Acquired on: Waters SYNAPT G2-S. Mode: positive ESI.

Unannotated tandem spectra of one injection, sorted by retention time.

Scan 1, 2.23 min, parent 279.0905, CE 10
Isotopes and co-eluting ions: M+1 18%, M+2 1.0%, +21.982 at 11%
70.911 : 0.071
121.907 : 0.181
132.905 : 0.105
154.078 : 0.090
170.869 : 0.086
173.048 : 0.152
201.042 : 0.366
253.229 : 0.067
279.087 : 1.000

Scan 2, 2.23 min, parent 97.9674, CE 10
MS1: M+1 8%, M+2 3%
70.851 : 1.000
80.054 : 0.934

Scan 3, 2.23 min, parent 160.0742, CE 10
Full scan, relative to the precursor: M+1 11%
95.072 : 0.459
105.073 : 0.378
127.832 : 0.378
138.951 : 1.000
160.073 : 0.703

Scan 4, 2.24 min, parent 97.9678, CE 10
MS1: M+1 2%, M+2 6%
50.814 : 0.663
56.336 : 0.636
73.937 : 0.636
78.574 : 0.682
93.562 : 1.000

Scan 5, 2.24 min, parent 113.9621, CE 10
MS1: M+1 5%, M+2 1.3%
70.589 : 1.000
81.872 : 1.000
87.414 : 0.933
94.413 : 0.933

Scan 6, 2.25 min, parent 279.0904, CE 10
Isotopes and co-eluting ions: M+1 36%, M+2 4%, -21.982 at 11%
80.974 : 0.227
133.018 : 0.258
167.843 : 0.212
167.919 : 0.561
187.849 : 0.332
201.042 : 1.000
232.920 : 0.227
262.924 : 0.258
268.789 : 0.227
279.089 : 0.833

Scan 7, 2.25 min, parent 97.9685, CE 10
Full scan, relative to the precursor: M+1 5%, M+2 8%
55.289 : 0.791
63.170 : 0.791
68.226 : 1.000
70.024 : 0.791
74.541 : 0.841
82.207 : 0.960
91.276 : 0.791

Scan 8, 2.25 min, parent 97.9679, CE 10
58.389 : 0.938
62.287 : 0.938
68.272 : 0.938
69.059 : 0.875
75.771 : 0.938
77.681 : 0.938
82.266 : 0.938
87.182 : 0.938
90.286 : 1.000
92.543 : 0.875

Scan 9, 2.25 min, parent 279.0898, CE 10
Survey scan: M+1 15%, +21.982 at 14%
72.959 : 0.191
154.077 : 0.591
157.893 : 0.711
201.042 : 0.878
201.048 : 0.448
218.062 : 0.374
237.926 : 0.229
279.087 : 1.000

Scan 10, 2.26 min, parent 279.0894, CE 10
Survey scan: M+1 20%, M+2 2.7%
74.894 : 0.811
120.955 : 0.648
165.973 : 1.000
201.043 : 0.784
202.052 : 0.567
222.910 : 0.487
228.043 : 0.459
237.927 : 0.432
238.073 : 0.622
279.094 : 0.973

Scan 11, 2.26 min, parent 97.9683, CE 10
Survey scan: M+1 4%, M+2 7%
69.940 : 1.000
70.843 : 1.000

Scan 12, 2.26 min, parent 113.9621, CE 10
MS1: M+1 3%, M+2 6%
105.015 : 1.000

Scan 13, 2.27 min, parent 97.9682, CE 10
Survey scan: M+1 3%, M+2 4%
65.105 : 0.933
65.474 : 0.933
69.663 : 1.000
83.190 : 0.933
96.350 : 1.000

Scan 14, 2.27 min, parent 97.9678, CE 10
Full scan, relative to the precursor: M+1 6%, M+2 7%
51.056 : 0.938
67.438 : 1.000
85.975 : 0.938

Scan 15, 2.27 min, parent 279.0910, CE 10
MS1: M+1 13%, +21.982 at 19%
65.072 : 0.112
97.910 : 0.119
131.872 : 0.112
161.000 : 0.126
162.837 : 0.287
171.036 : 0.098
171.863 : 0.322
188.900 : 0.112
201.042 : 0.110
201.048 : 0.138
221.828 : 0.161
223.872 : 0.182
253.110 : 0.217
279.089 : 1.000

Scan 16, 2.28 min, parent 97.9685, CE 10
65.058 : 1.000
71.607 : 0.996
73.862 : 1.000
76.142 : 0.983

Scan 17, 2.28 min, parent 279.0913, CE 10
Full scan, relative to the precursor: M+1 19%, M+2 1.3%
57.900 : 0.199
72.931 : 0.199
77.037 : 0.412
131.027 : 0.237
146.948 : 0.270
155.856 : 0.270
160.095 : 0.213
163.053 : 0.370
171.866 : 0.299
173.049 : 0.384
174.052 : 0.384
201.039 : 0.662
201.045 : 0.219
202.050 : 0.341
213.889 : 0.199
220.924 : 0.327
237.766 : 0.199
238.903 : 0.199
279.091 : 1.000

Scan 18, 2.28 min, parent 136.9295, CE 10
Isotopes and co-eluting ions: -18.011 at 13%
51.870 : 0.941
53.853 : 0.824
61.843 : 0.868
70.494 : 0.882
81.876 : 1.000
91.769 : 0.824
102.401 : 0.882
105.089 : 0.824
113.311 : 0.824

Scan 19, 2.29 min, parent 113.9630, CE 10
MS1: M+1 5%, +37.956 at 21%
52.973 : 0.432
63.002 : 0.394
88.291 : 0.378
95.969 : 0.378
101.282 : 1.000

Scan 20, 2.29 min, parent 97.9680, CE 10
50.933 : 0.875
56.723 : 0.938
71.642 : 0.875
95.747 : 1.000

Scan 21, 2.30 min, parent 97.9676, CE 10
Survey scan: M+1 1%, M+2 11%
59.496 : 1.000
63.797 : 0.609
77.032 : 0.609
79.342 : 0.609

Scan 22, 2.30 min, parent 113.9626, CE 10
55.046 : 1.000
59.010 : 0.933
59.037 : 0.933
61.040 : 0.933
74.098 : 1.000
86.006 : 0.933

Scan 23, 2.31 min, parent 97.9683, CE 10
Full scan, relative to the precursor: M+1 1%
75.826 : 1.000
90.257 : 0.882

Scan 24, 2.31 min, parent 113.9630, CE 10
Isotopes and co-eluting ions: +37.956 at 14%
55.589 : 1.000
59.580 : 0.871
79.327 : 0.857
79.361 : 0.824
86.516 : 0.882
91.567 : 1.000
96.959 : 0.873
104.798 : 0.824
110.299 : 0.824

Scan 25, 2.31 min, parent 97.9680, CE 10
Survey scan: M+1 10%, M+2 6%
50.174 : 0.500
66.263 : 0.536
68.481 : 0.536
72.905 : 1.000
84.627 : 0.571
94.746 : 0.500

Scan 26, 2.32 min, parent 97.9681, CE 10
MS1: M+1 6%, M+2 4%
57.326 : 0.915
72.159 : 0.800
83.839 : 0.857
88.943 : 1.000

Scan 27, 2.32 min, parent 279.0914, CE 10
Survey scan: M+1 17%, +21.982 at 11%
69.053 : 0.485
69.077 : 0.424
72.937 : 1.000
100.955 : 0.485
183.029 : 0.545
213.884 : 0.455
234.935 : 0.485
260.070 : 0.455
277.259 : 0.727
279.091 : 0.582

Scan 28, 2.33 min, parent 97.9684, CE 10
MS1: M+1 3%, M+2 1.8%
51.941 : 0.941
63.540 : 0.941
74.690 : 1.000
79.495 : 0.941
82.259 : 0.941

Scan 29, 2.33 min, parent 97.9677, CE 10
61.627 : 0.889
63.759 : 0.778
74.360 : 0.778
78.764 : 1.000

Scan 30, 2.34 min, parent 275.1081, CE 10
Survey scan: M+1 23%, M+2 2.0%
111.137 : 0.144
115.964 : 0.212
125.068 : 0.144
133.899 : 0.414
139.939 : 0.142
147.821 : 0.144
159.879 : 0.163
172.866 : 0.154
172.918 : 0.210
201.045 : 0.933
233.975 : 0.135
234.858 : 0.144
275.108 : 1.000
